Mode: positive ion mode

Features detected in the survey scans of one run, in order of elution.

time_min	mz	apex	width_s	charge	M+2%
6.47	544.757	9.5e3	2	-	-
6.47	524.007	7.8e3	2	-	-
6.47	184.072	5.8e3	2	-	-
6.47	475.411	5.8e3	3	1	-
6.47	177.957	5.4e3	6	-	-
6.47	282.652	4.2e3	3	-	-
6.47	552.321	4.2e3	3	2	-
6.47	290.640	3.9e3	3	-	-
6.47	757.920	3.1e3	2	2	-
6.48	322.630	2.0e4	4	2	-
6.48	272.666	2.0e4	3	2	-
6.48	997.585	1.2e4	2	1	14
6.48	289.658	1.1e4	5	-	-
6.48	420.284	1.0e4	4	-	-
6.48	491.310	8.5e3	2	2	-
6.48	364.260	5.9e3	4	1	-
6.48	510.286	5.9e3	3	2	-
6.48	230.638	4.9e3	3	2	-
6.48	508.283	4.7e3	3	-	-
6.48	331.618	4.0e3	3	-	-
6.48	736.915	3.9e3	2	2	-
6.48	537.218	3.8e3	3	-	-
6.48	621.273	3.6e3	4	-	-
6.48	628.290	3.3e3	4	-	-
6.48	395.254	3.2e3	3	-	-
6.48	438.786	2.6e4	2	1	-
6.48	284.292	1.3e4	2	1	-
6.48	913.531	1.1e4	3	1	18
6.48	417.236	1.1e4	4	1	-
6.48	494.217	9.4e3	3	1	41
6.48	257.598	8.8e3	4	-	-
6.48	590.330	7.1e3	4	-	-
6.48	247.630	6.6e3	4	2	-
6.48	518.775	6.4e3	3	-	-
6.48	479.206	5.0e3	3	-	-
6.48	451.212	4.6e3	4	-	-
6.48	509.283	3.6e3	5	-	-
6.48	875.583	3.3e3	3	1	-
6.48	468.256	3.2e3	2	2	-
6.49	456.216	2.1e4	4	-	-
6.49	474.227	1.4e4	4	-	-
6.49	506.273	1.1e4	4	-	-
6.49	539.240	9.5e3	3	1	-
6.49	260.658	9.0e3	4	2	-
6.49	725.555	8.2e3	6	-	-
6.49	476.743	5.1e3	3	-	-
6.49	507.282	4.4e3	4	-	-
6.49	717.941	3.9e3	3	2	-
6.49	251.149	5.5e3	4	-	-
6.50	530.322	8.6e3	3	1	-
6.50	564.295	5.9e3	3	1	-
6.51	284.296	1.8e4	2	-	-
6.51	198.939	1.0e4	30	-	-
6.51	101.950	7.2e3	1	-	-
6.51	231.907	7.1e3	9	-	-
6.51	151.034	6.4e3	12	-	-
6.51	167.990	4.2e3	2	-	-
6.51	100.112	3.7e3	1	-	-
6.52	448.339	3.9e3	3	-	-
6.52	494.316	5.8e3	13	-	-
6.52	400.304	5.6e3	14	-	-
6.52	594.353	4.7e3	3	-	-
6.52	305.662	4.3e3	3	2	-
6.53	572.371	2.0e4	3	1	-
6.53	518.257	2.4e4	3	1	-
6.53	480.532	7.8e3	3	-	-
6.53	260.133	6.6e3	3	-	-
6.54	300.991	9.1e3	4	1	13
6.54	363.320	4.2e3	3	-	-
6.54	273.917	3.2e3	2	-	-
6.55	406.272	1.1e4	3	1	-
6.55	82.014	3.1e3	2	-	-
6.56	255.942	1.1e4	2	-	-
6.56	399.176	7.8e3	3	1	12
6.56	508.303	7.2e3	3	-	-
6.56	160.986	3.6e3	31	-	-
6.56	301.140	7.8e3	5	1	-
6.56	468.308	6.7e3	5	1	-
6.56	367.284	3.8e3	3	1	-
6.56	355.067	3.7e3	2	-	-
6.56	169.042	3.4e3	4	-	-
6.56	273.914	3.3e3	2	-	-
6.57	411.093	2.4e4	3	1	20
6.57	371.101	4.4e3	3	1	-
6.57	169.045	3.6e3	33	-	-
6.57	255.945	1.2e4	4	-	-
6.57	239.966	8.2e3	24	-	-
6.57	184.002	8.1e3	32	-	-
6.57	217.104	4.7e3	3	-	-
6.58	274.656	3.9e3	5	2	-
6.58	274.653	3.7e3	3	2	-
6.59	538.341	3.4e3	12	-	-
6.60	398.361	6.0e3	3	1	-
6.62	824.538	3.5e3	4	1	-
6.63	482.232	1.1e4	4	-	-
6.63	292.300	1.1e4	4	1	-
6.63	452.374	1.0e4	3	1	9
6.63	565.254	7.5e3	4	1	-
6.63	632.218	4.1e3	4	1	-
6.63	464.699	1.5e4	2	-	-
